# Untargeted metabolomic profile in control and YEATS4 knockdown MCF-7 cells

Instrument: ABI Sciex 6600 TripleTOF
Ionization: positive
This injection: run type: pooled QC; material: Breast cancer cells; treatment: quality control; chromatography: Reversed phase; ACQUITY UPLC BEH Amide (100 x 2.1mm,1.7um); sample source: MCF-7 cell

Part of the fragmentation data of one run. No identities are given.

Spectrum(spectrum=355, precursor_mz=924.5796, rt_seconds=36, mz=np.array([385.290,389.325,390.324,442.312,505.256,538.291,540.292,889.537,906.581,924.573]), height=np.array([111,27,16,92,88,16,136,315,26,1000]))

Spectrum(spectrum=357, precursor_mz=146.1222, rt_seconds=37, mz=np.array([41.041,43.057,44.052,69.073,86.099]), height=np.array([178,379,812,244,1000]))

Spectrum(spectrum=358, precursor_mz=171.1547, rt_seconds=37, mz=np.array([46.065,55.055,72.046,83.086,86.099,89.072]), height=np.array([520,490,1000,145,176,191]))

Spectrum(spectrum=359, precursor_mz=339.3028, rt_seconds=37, mz=np.array([55.056,57.035,67.056,69.073,81.070,83.087,95.088,97.103,109.102,121.104]), height=np.array([408,409,376,1000,538,691,610,450,258,322]))

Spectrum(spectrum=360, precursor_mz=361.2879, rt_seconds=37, mz=np.array([67.055,69.071,79.056,81.073,91.056,93.073,95.089,105.072,107.087,119.087]), height=np.array([1000,711,838,970,920,997,773,688,422,477]))

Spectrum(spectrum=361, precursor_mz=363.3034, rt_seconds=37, mz=np.array([67.055,69.071,79.057,81.072,93.073,95.088,107.089,109.102,121.106,363.304]), height=np.array([572,487,329,1000,669,798,368,526,372,552]))

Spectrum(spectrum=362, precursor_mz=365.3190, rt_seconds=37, mz=np.array([55.054,67.055,69.071,81.072,83.088,93.073,95.088,97.103,109.103,123.120]), height=np.array([418,782,818,1000,627,375,934,310,477,281]))

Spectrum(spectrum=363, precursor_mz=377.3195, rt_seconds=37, mz=np.array([57.037,67.057,69.073,79.056,81.072,93.070,95.089,107.091,109.102,121.103]), height=np.array([694,836,489,462,955,735,1000,431,431,526]))

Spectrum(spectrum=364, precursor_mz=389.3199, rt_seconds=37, mz=np.array([57.035,67.055,79.057,81.072,91.057,93.073,95.089,107.089,109.103,389.322]), height=np.array([426,1000,683,911,428,670,778,651,473,453]))

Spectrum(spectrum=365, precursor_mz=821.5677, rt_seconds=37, mz=np.array([339.303,385.290,821.573]), height=np.array([1000,463,135]))

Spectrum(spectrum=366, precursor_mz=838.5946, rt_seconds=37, mz=np.array([339.303,385.287]), height=np.array([1000,675]))

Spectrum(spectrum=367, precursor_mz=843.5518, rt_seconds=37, mz=np.array([339.303,359.271,361.287,385.287,459.266,505.257,843.551]), height=np.array([299,12,89,241,108,254,1000]))

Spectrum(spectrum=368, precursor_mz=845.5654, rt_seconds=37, mz=np.array([361.287,363.304,385.284,387.301,459.269,505.253,506.262,673.550,843.551,845.565]), height=np.array([143,583,458,105,118,216,85,95,1000,839]))

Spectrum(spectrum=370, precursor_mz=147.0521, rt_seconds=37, mz=np.array([42.043,43.056,44.059,44.985,61.013,70.076,70.995,72.006,86.104,87.028]), height=np.array([120,240,360,360,1000,360,240,240,240,360]))

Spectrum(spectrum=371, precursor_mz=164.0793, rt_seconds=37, mz=np.array([56.050,61.012,87.027,88.041,104.056]), height=np.array([592,1000,47,66,65]))

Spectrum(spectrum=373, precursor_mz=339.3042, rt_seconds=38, mz=np.array([55.056,57.035,67.055,69.071,81.073,83.088,93.073,95.088,97.103,121.104]), height=np.array([355,233,315,1000,401,703,203,512,342,226]))

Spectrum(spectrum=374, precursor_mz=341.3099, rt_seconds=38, mz=np.array([55.056,57.035,67.055,69.073,71.087,81.070,83.087,95.086,97.104,339.306]), height=np.array([540,332,374,1000,316,469,696,537,382,447]))

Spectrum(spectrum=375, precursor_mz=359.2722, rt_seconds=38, mz=np.array([67.057,79.055,81.072,91.057,93.073,95.088,105.072,119.090,121.106,131.087]), height=np.array([727,419,593,1000,735,602,491,391,312,704]))

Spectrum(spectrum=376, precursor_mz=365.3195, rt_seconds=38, mz=np.array([55.055,67.055,69.070,81.072,83.087,95.088,97.104,109.103,123.117,365.319]), height=np.array([462,508,521,830,486,1000,239,240,219,278]))

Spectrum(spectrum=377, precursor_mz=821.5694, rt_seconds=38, mz=np.array([339.303,385.290,821.573]), height=np.array([1000,493,116]))

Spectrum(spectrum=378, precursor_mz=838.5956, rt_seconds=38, mz=np.array([339.303,385.290]), height=np.array([1000,709]))

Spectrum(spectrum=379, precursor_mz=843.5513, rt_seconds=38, mz=np.array([339.303,361.285,385.290,459.269,505.250,843.555]), height=np.array([511,42,332,105,250,1000]))

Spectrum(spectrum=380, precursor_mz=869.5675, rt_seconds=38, mz=np.array([311.251,385.287,386.292,387.301,415.335,459.266,505.250,697.544,843.547,869.562]), height=np.array([73,593,276,509,53,106,253,89,1000,702]))

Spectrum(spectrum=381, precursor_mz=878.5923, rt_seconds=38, mz=np.array([339.303,385.284,387.309,396.322,442.306,494.307,540.296,860.588,869.574,878.590]), height=np.array([95,50,28,27,60,27,162,14,27,1000]))

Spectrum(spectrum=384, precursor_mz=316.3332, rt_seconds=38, mz=np.array([43.056,57.071,69.071,70.067,71.088,83.086,85.103,88.078,106.087,316.335]), height=np.array([112,333,175,217,465,110,176,473,1000,832]))

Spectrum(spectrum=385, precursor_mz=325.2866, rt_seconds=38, mz=np.array([55.056,57.034,67.056,69.073,71.087,81.070,83.087,93.074,95.088,97.103]), height=np.array([725,329,385,1000,307,600,988,388,594,691]))

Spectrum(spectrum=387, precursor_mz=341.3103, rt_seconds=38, mz=np.array([55.055,57.070,67.055,69.070,70.074,71.087,81.070,83.087,95.086,97.102]), height=np.array([466,632,454,1000,346,509,361,794,620,391]))

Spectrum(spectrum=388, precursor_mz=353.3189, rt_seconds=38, mz=np.array([55.056,57.071,67.056,69.070,81.073,83.087,93.073,95.089,97.104,135.121]), height=np.array([287,191,498,610,260,1000,155,272,404,280]))

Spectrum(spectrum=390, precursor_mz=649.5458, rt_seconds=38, mz=np.array([79.055,81.070,83.087,95.088,97.104,109.103,121.104,265.265,339.303,649.542]), height=np.array([33,47,26,43,26,26,33,33,37,1000]))

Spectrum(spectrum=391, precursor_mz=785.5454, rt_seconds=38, mz=np.array([211.040,285.254,286.254,293.244,311.268,385.279,386.289,475.300,649.553,785.545]), height=np.array([10,34,20,10,10,12,18,31,41,1000]))

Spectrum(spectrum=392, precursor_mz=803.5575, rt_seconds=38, mz=np.array([293.239,311.251,339.306,385.290,785.549,803.558]), height=np.array([41,67,1000,614,153,365]))

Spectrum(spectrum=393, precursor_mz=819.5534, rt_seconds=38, mz=np.array([337.284,339.306,383.268,385.290,459.269,481.253,647.534,785.545,803.550,819.544]), height=np.array([922,899,110,924,117,114,158,112,355,1000]))

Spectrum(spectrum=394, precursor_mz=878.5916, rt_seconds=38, mz=np.array([337.292,339.303,385.290,396.319,442.303,494.311,540.302,819.552,860.592,878.594]), height=np.array([50,93,53,21,48,31,143,90,19,1000]))

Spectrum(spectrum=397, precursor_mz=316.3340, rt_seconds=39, mz=np.array([57.071,69.071,70.067,71.087,83.090,85.103,88.078,95.088,106.089,316.335]), height=np.array([249,103,128,213,77,147,490,72,1000,826]))

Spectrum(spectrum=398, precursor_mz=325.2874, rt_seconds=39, mz=np.array([55.056,57.035,67.055,69.071,81.072,83.087,93.073,95.089,97.104,121.104]), height=np.array([517,548,276,1000,562,731,333,422,358,381]))

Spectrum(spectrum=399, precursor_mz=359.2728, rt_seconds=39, mz=np.array([57.035,67.056,79.057,81.072,91.058,93.072,95.088,105.074,107.090,131.089]), height=np.array([292,1000,967,637,909,785,504,463,509,500]))

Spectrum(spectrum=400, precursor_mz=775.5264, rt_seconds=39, mz=np.array([311.268,339.303,385.293,757.511,775.533]), height=np.array([544,1000,400,67,190]))

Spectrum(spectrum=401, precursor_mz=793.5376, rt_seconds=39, mz=np.array([311.271,339.300,340.306,385.290,621.509,775.533,793.538]), height=np.array([1000,753,439,564,50,44,231]))

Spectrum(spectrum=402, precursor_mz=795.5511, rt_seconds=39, mz=np.array([311.273,312.276,313.287,339.306,340.311,385.290,387.306,457.253,459.266,795.554]), height=np.array([573,104,894,386,201,1000,261,142,113,744]))

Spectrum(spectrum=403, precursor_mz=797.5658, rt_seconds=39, mz=np.array([311.271,313.282,314.291,339.303,361.285,385.304,387.306,459.266,795.550,797.565]), height=np.array([99,252,120,329,148,84,104,484,142,1000]))

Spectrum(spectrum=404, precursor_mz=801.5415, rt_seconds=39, mz=np.array([311.249,337.287,339.303,361.293,365.316,385.284,459.260,783.530,797.565,801.543]), height=np.array([116,1000,298,73,209,369,94,185,271,787]))

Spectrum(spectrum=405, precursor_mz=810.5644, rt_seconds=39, mz=np.array([311.271,385.290,801.547]), height=np.array([1000,620,43]))

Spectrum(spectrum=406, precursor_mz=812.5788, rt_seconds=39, mz=np.array([311.276,312.276,313.287,339.300,359.276,385.290,386.295,387.303]), height=np.array([418,80,1000,133,98,687,81,187]))

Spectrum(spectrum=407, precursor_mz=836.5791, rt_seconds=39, mz=np.array([311.266,313.277,337.289,339.303,354.285,361.295,385.293,386.289,812.574]), height=np.array([81,111,1000,121,111,49,647,49,49]))

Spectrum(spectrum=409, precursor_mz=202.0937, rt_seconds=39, mz=np.array([115.056,117.063,130.080,132.086,142.069,143.081,144.051,145.058,160.085,170.069]), height=np.array([321,241,161,241,241,321,161,402,1000,241]))

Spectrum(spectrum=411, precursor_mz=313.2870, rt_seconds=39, mz=np.array([43.055,55.055,57.071,67.056,69.072,71.088,81.071,83.087,85.104,95.089]), height=np.array([291,157,1000,211,246,906,318,314,531,385]))

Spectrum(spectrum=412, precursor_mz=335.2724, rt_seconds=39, mz=np.array([57.035,67.055,69.070,79.055,81.073,93.073,95.087,107.087,109.103,121.101]), height=np.array([411,736,337,595,1000,748,854,432,270,343]))

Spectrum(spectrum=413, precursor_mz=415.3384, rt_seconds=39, mz=np.array([67.055,69.071,79.060,81.071,91.054,93.071,95.087,107.088,109.102,119.086]), height=np.array([681,187,337,473,238,456,482,187,283,1000]))

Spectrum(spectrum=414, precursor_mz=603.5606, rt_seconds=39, mz=np.array([67.055,69.074,81.071,83.090,95.086,97.104,109.103,137.138,265.269,603.561]), height=np.array([36,27,27,45,45,27,69,27,134,1000]))

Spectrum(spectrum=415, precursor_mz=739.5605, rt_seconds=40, mz=np.array([155.018,285.246,311.273,312.278,313.289,314.295,339.300,340.308,603.564,739.562]), height=np.array([24,37,49,33,38,46,64,38,116,1000]))

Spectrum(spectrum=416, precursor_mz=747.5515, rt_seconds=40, mz=np.array([311.270,313.287,339.303,575.517,739.565]), height=np.array([883,49,1000,49,162]))

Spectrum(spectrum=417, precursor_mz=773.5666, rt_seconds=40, mz=np.array([311.265,312.283,313.282,337.284,338.281,339.300,340.310,363.298,365.318,601.542]), height=np.array([353,41,41,683,41,1000,41,52,83,109]))

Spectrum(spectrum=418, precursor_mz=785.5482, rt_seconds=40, mz=np.array([285.255,286.258,293.234,337.291,339.305,385.284,386.288,447.217,475.305,785.540]), height=np.array([46,78,24,35,49,35,50,18,24,1000]))

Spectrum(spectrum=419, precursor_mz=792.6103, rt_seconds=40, mz=np.array([311.263,339.303,785.536]), height=np.array([47,1000,125]))

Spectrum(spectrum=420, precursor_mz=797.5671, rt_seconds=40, mz=np.array([311.273,313.279,339.305,361.289,387.303,459.265,625.543,797.564]), height=np.array([66,47,1000,65,48,207,44,479]))

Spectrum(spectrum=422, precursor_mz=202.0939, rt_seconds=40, mz=np.array([77.042,130.069,131.068,132.048,142.071,143.079,145.060,157.085,158.066,160.085]), height=np.array([110,1000,110,830,146,146,146,146,384,319]))

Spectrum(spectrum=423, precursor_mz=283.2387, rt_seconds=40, mz=np.array([55.056,57.033,67.057,69.072,81.073,83.090,93.074,95.086,107.088,121.104]), height=np.array([249,304,320,1000,219,219,219,421,219,457]))

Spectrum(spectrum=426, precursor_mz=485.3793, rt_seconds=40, mz=np.array([57.069,70.064,71.091,88.076,102.094,106.089,184.178,288.299,302.208,485.377]), height=np.array([40,32,32,158,305,254,99,493,90,1000]))

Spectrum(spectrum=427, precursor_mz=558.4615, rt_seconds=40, mz=np.array([256.274,485.380,558.461]), height=np.array([76,11,1000]))

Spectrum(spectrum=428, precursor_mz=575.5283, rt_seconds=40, mz=np.array([69.070,95.086,97.103,109.103,135.124,237.230,256.271,265.267,558.461,575.524]), height=np.array([42,83,47,47,44,48,72,66,898,1000]))

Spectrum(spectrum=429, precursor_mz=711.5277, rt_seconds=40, mz=np.array([67.057,69.070,109.102,155.017,211.052,265.263,311.270,419.264,575.534,711.524]), height=np.array([8,8,12,20,20,12,22,12,191,1000]))

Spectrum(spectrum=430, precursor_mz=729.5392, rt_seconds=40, mz=np.array([155.013,265.263,311.265,313.279,337.289,339.305,419.258,431.233,575.517,711.539]), height=np.array([45,45,1000,60,95,896,45,45,110,933]))

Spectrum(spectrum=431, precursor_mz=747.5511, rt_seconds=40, mz=np.array([311.270,312.275,313.282,337.284,339.305,575.527,711.531,712.525]), height=np.array([1000,47,47,51,870,89,101,43]))

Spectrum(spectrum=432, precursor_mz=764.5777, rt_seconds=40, mz=np.array([311.270,313.287,337.286,339.300,575.520]), height=np.array([1000,48,54,970,43]))

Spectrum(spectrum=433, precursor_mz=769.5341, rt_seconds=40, mz=np.array([285.248,311.273,337.276,339.300,361.289,431.233,459.268,577.538,597.499,769.532]), height=np.array([41,354,39,449,39,236,222,49,98,1000]))

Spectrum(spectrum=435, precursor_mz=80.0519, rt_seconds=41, mz=np.array([50.020,51.026,53.040,78.036,80.052]), height=np.array([10,21,199,68,1000]))

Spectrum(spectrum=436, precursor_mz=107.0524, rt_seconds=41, mz=np.array([51.021,53.042,55.020,62.016,77.040,79.053,80.050,105.050,107.053]), height=np.array([123,93,93,62,1000,62,154,62,304]))

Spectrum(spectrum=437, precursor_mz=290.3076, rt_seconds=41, mz=np.array([43.055,57.070,71.089,72.090,88.078,89.083,106.090,107.093,108.091,290.305]), height=np.array([54,214,139,90,158,147,427,194,209,1000]))

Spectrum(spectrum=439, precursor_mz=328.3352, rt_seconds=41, mz=np.array([57.071,60.046,71.087,95.085,98.984,254.298,270.288,282.296,298.324,310.324]), height=np.array([244,244,244,244,305,244,991,625,1000,404]))

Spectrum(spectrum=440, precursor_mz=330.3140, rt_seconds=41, mz=np.array([55.057,56.051,60.047,72.082,74.062,95.087,264.277,282.287,294.284,300.301]), height=np.array([46,61,163,54,1000,84,57,78,41,52]))

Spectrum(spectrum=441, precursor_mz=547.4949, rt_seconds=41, mz=np.array([67.056,74.064,81.072,83.084,95.090,121.104,123.120,237.239,282.289,547.496]), height=np.array([93,129,93,93,141,116,93,140,93,1000]))

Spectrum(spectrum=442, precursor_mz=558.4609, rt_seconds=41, mz=np.array([256.272,547.499,556.729,558.464]), height=np.array([92,28,9,1000]))

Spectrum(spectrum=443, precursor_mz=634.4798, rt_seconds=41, mz=np.array([256.269,558.461,617.454]), height=np.array([57,1000,69]))

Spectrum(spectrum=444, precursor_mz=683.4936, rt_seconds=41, mz=np.array([109.106,155.017,175.100,176.128,211.044,264.282,373.234,634.500,656.451,683.492]), height=np.array([48,96,24,24,72,48,48,48,96,1000]))

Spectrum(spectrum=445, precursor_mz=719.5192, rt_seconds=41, mz=np.array([107.088,283.235,285.253,311.268,339.295,358.378,371.211,547.502,683.481,692.464]), height=np.array([87,87,130,1000,130,87,87,130,604,130]))

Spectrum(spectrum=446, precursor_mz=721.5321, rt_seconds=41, mz=np.array([285.251,311.273,312.276,313.287,337.289,339.295,549.513,685.514,694.481,721.523]), height=np.array([686,1000,229,965,153,529,305,229,305,531]))

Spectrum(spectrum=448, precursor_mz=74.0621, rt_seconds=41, mz=np.array([42.035,43.023,44.052,45.557,45.930,46.068,56.052,58.031,59.037,74.063]), height=np.array([1000,54,216,54,54,489,108,399,108,216]))

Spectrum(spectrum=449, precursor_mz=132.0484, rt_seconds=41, mz=np.array([41.040,43.056,44.052,54.036,57.058,72.084,77.040,79.055,82.067,104.052]), height=np.array([500,500,750,500,500,750,1000,500,500,750]))

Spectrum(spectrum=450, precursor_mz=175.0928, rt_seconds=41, mz=np.array([77.040,104.050,105.035,118.070,130.069,132.048,156.077,157.080,158.062]), height=np.array([48,71,60,60,441,1000,48,110,60]))

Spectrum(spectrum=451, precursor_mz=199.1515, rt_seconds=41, mz=np.array([43.056,55.055,59.049,67.056,69.071,81.072,83.087,91.057,95.086,109.105]), height=np.array([59,116,52,1000,57,144,82,47,67,669]))

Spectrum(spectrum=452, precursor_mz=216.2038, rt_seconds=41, mz=np.array([55.056,57.073,67.057,69.071,81.073,83.087,93.071,95.089,97.104,121.104]), height=np.array([757,269,327,1000,416,728,245,240,446,231]))

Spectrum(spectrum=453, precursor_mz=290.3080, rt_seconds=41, mz=np.array([57.070,67.056,70.066,71.088,88.079,89.083,106.087,107.094,108.094,290.307]), height=np.array([183,183,183,183,469,183,455,183,183,1000]))

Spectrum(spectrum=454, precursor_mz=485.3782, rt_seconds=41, mz=np.array([102.091,109.105,174.060,175.089,184.180,272.299,290.312,302.203,310.141,485.380]), height=np.array([139,33,33,33,49,33,33,106,33,1000]))

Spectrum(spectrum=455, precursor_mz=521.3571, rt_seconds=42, mz=np.array([67.056,69.071,71.088,81.070,83.090,95.087,109.105,111.121,237.230,485.380]), height=np.array([99,99,99,165,99,99,132,132,218,1000]))

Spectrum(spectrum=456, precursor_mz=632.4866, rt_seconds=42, mz=np.array([115.080,117.095,133.088,173.125,191.133,231.167,249.176,485.371,521.476,615.455]), height=np.array([534,303,621,422,720,227,1000,303,379,695]))

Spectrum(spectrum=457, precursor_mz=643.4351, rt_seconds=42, mz=np.array([278.121,352.164,545.456,615.455,616.417,643.438]), height=np.array([43,81,43,43,1000,43]))

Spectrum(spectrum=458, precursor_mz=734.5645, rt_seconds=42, mz=np.array([211.872,547.502,575.510,576.512,577.539,616.424,643.431]), height=np.array([44,44,87,44,1000,221,44]))

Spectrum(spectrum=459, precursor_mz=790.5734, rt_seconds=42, mz=np.array([192.009,308.305,337.284,339.298,354.288,385.278,577.542,603.561,604.556,621.515]), height=np.array([63,1000,196,252,727,58,118,100,342,58]))

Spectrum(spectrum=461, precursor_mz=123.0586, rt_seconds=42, mz=np.array([42.036,53.047,77.040,78.036,79.042,80.052,96.049,105.049,123.059]), height=np.array([98,98,49,541,49,1000,73,73,254]))

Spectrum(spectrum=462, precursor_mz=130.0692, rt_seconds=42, mz=np.array([51.025,53.040,77.041,102.049,103.057,105.049,128.052,130.067]), height=np.array([40,53,577,67,687,53,95,1000]))

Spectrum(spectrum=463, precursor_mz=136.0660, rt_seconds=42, mz=np.array([67.030,92.025,94.041,109.014,119.038,136.065]), height=np.array([133,174,90,95,1000,289]))

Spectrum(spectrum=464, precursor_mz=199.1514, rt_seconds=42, mz=np.array([55.055,59.049,67.056,69.071,81.072,83.087,91.054,95.089,109.103]), height=np.array([125,40,1000,68,183,82,43,49,616]))

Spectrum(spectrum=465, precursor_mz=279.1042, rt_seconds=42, mz=np.array([57.071,149.027,201.053,279.102]), height=np.array([122,1000,97,94]))

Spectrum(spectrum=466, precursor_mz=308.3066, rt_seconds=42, mz=np.array([44.050,55.056,57.070,69.074,71.088,98.061,149.027,201.049,279.109,308.308]), height=np.array([22,22,22,15,15,49,225,30,37,1000]))

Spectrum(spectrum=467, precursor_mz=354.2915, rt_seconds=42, mz=np.array([67.057,69.075,79.057,81.072,91.056,98.062,121.106,135.118,308.308,354.288]), height=np.array([290,174,232,232,232,290,331,232,996,1000]))

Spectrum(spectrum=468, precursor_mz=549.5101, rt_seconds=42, mz=np.array([69.074,71.089,81.073,95.088,97.103,123.118,135.119,237.226,239.243,549.514]), height=np.array([43,96,41,105,77,67,80,54,56,1000]))

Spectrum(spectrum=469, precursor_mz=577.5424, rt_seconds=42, mz=np.array([69.070,81.072,83.087,95.088,109.105,111.119,239.246,265.265,549.514,577.546]), height=np.array([26,43,64,61,39,26,68,40,67,1000]))

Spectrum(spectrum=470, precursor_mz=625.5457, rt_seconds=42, mz=np.array([57.070,81.074,93.072,95.086,121.106,203.187,265.258,339.301,577.546,625.548]), height=np.array([32,49,28,61,36,58,55,270,240,1000]))

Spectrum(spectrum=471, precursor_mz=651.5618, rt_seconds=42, mz=np.array([81.070,91.056,95.089,147.119,265.263,339.301,341.320,625.544,651.564]), height=np.array([29,23,35,29,43,80,29,511,1000]))

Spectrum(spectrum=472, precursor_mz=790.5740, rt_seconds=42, mz=np.array([192.009,308.305,337.287,339.301,340.295,354.296,603.555,604.563,650.542,651.556]), height=np.array([138,886,178,123,52,414,129,400,111,1000]))
